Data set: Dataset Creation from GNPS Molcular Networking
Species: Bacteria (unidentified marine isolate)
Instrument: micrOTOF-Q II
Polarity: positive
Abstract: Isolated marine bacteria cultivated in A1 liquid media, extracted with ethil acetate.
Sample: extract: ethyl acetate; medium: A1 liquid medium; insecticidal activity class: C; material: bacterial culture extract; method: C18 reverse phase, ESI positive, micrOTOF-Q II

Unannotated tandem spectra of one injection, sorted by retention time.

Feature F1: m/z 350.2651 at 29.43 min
```text
> 108.0426,100
> 109.0440,9
> 126.0521,14
> 313.2772,2
> 350.2694,11
```

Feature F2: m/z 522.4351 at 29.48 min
```text
> 107.0775,5
> 109.0967,5
> 121.0967,6
> 130.1591,17
> 145.1219,46
> 146.1246,6
> 176.0925,7
> 270.0714,64
> 270.2775,5
> 271.0825,5
> 288.0855,100
> 289.1008,6
> 293.2854,9
> 300.0866,6
> 330.1324,18
> 331.1468,6
> 344.0748,15
> 357.2755,10
> 358.2863,9
> 374.1244,4
> 386.1141,9
> 387.1392,4
> 404.1442,10
> 405.1316,6
> 481.3597,4
> 505.4170,4
> 520.1750,61
> 520.4247,4
```

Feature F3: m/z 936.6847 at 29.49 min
```text
> 95.0448,40
> 118.0874,43
> 133.0844,68
> 177.1363,57
> 268.1865,39
> 273.2519,48
> 297.0380,48
> 301.1597,42
> 311.1327,41
> 350.2797,45
> 357.1328,43
> 367.2169,52
> 395.2324,40
> 437.3428,40
> 480.2973,43
> 514.3520,43
> 549.4964,40
> 553.2797,49
> 571.8148,47
> 605.4228,53
> 626.1686,39
> 693.4244,59
> 734.2856,53
> 833.5937,39
> 906.5590,44
> 920.6605,72
> 921.6251,100
> 922.6057,47
```

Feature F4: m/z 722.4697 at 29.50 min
```text
> 95.0808,5
> 97.0247,8
> 107.0822,3
> 109.0288,5
> 109.1009,5
> 121.0958,3
> 127.0390,6
> 291.2732,3
> 293.2817,26
> 294.2832,7
> 311.2947,4
> 377.3068,4
> 401.3040,11
> 402.3062,3
> 419.3134,23
> 420.3111,8
> 437.3236,31
> 438.3273,9
> 459.3097,5
> 495.3282,7
> 496.3311,3
> 507.3660,32
> 508.3684,12
> 509.3731,3
> 525.3760,100
> 526.3812,35
> 527.3812,9
> 720.5376,5
```

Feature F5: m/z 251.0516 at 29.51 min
```text
> 95.0409,26
> 103.0433,28
> 105.0609,49
> 150.0412,24
> 152.0957,27
> 154.1815,10
> 155.0534,7
> 195.8407,3
> 251.0534,100
```

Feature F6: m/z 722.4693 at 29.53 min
```text
> 95.0820,5
> 97.0251,13
> 107.0825,3
> 109.0282,6
> 109.0985,7
> 121.0983,4
> 127.0368,7
> 275.2767,3
> 293.2812,28
> 294.2842,7
> 311.2910,6
> 377.3017,3
> 401.3021,11
> 402.3050,4
> 419.3131,22
> 420.3167,8
> 437.3240,24
> 438.3271,9
> 455.3292,3
> 459.3142,3
> 495.3331,7
> 496.3344,3
> 507.3662,36
> 508.3689,11
> 525.3752,100
> 526.3797,38
> 527.3806,7
> 720.5464,3
```

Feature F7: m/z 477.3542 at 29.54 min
```text
> 87.0384,21
> 89.0516,32
> 90.1051,48
> 97.0934,16
> 99.0754,16
> 107.0876,17
> 117.0898,49
> 133.0878,100
> 270.1660,16
> 285.2629,36
> 307.2484,16
> 309.1850,29
> 313.2697,20
> 327.2065,27
> 329.2942,49
> 347.0958,18
> 348.7100,18
> 353.2042,33
> 362.7233,36
> 396.2171,19
> 415.2651,31
> 431.3463,24
> 441.3904,18
> 459.2964,27
> 460.2825,40
> 475.3481,54
```

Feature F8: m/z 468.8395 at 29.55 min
```text
> 96.0378,17
> 98.0885,18
> 99.0377,22
> 107.0845,23
> 127.0678,21
> 130.0380,18
> 133.0946,29
> 210.7847,23
> 245.1703,18
> 281.1668,21
> 309.2226,19
> 333.1942,28
> 339.2193,19
> 357.1372,18
> 360.1997,20
> 379.2973,20
> 396.2784,23
> 397.4222,20
> 405.3180,20
> 409.2530,21
> 418.2936,26
> 433.3261,19
> 434.3883,19
> 452.2612,24
> 452.3649,19
> 453.3337,48
> 466.3301,18
> 466.5298,100
```

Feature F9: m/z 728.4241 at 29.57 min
```text
> 95.0805,2
> 117.0907,4
> 273.1751,2
> 289.2198,3
> 294.2820,2
> 307.2718,2
> 313.2290,2
> 333.2014,2
> 337.2538,2
> 338.0911,5
> 353.2508,2
> 368.3082,3
> 371.2137,2
> 403.2073,2
> 443.2622,2
> 509.3982,2
> 526.3807,3
> 527.3925,2
> 565.3697,7
> 591.5392,3
> 677.4706,2
> 695.4904,2
> 707.5833,2
> 713.5332,3
> 714.5459,3
> 725.4962,8
> 726.5282,7
> 728.4268,100
```

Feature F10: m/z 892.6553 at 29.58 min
```text
> 107.1083,39
> 133.0555,45
> 259.0798,44
> 279.2228,38
> 281.1175,42
> 286.2873,32
> 307.2766,29
> 322.2559,56
> 327.1813,38
> 357.1367,57
> 360.7444,40
> 373.4626,29
> 385.2086,29
> 398.1831,33
> 424.3167,32
> 468.7679,33
> 480.4464,31
> 485.2641,34
> 606.3816,29
> 702.5450,28
> 727.4322,76
> 740.5276,33
> 757.4963,36
> 842.5314,44
> 861.5542,29
> 861.8963,31
> 876.6451,44
> 877.6264,100
```

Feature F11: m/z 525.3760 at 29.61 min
```text
> 95.0852,27
> 97.0181,13
> 105.0715,19
> 109.0956,33
> 121.0963,18
> 130.0615,13
> 251.0487,15
> 255.2267,13
> 269.2457,50
> 270.2521,24
> 271.2641,15
> 275.2674,14
> 283.2558,100
> 284.2726,21
> 291.2668,14
> 293.2775,94
> 315.2898,15
> 327.2007,50
> 363.2964,29
> 373.3026,24
> 383.2855,20
> 401.3029,23
> 437.3291,37
> 507.3766,18
> 522.4275,20
> 522.5829,53
> 523.4011,14
> 523.5931,57
```

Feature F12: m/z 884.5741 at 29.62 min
```text
> 119.0821,31
> 133.0838,44
> 159.0797,43
> 163.0857,33
> 277.2740,34
> 287.2658,35
> 294.2151,39
> 295.3077,68
> 356.2355,39
> 357.1342,31
> 446.3229,38
> 496.3192,67
> 497.2786,36
> 497.3667,32
> 498.3136,34
> 509.1512,31
> 527.3875,57
> 528.4023,100
> 534.3977,33
> 545.6556,33
> 617.4019,35
> 621.3639,38
> 627.1488,39
> 727.4070,48
> 753.3620,31
> 851.4512,31
> 868.6365,35
> 870.6688,44
```
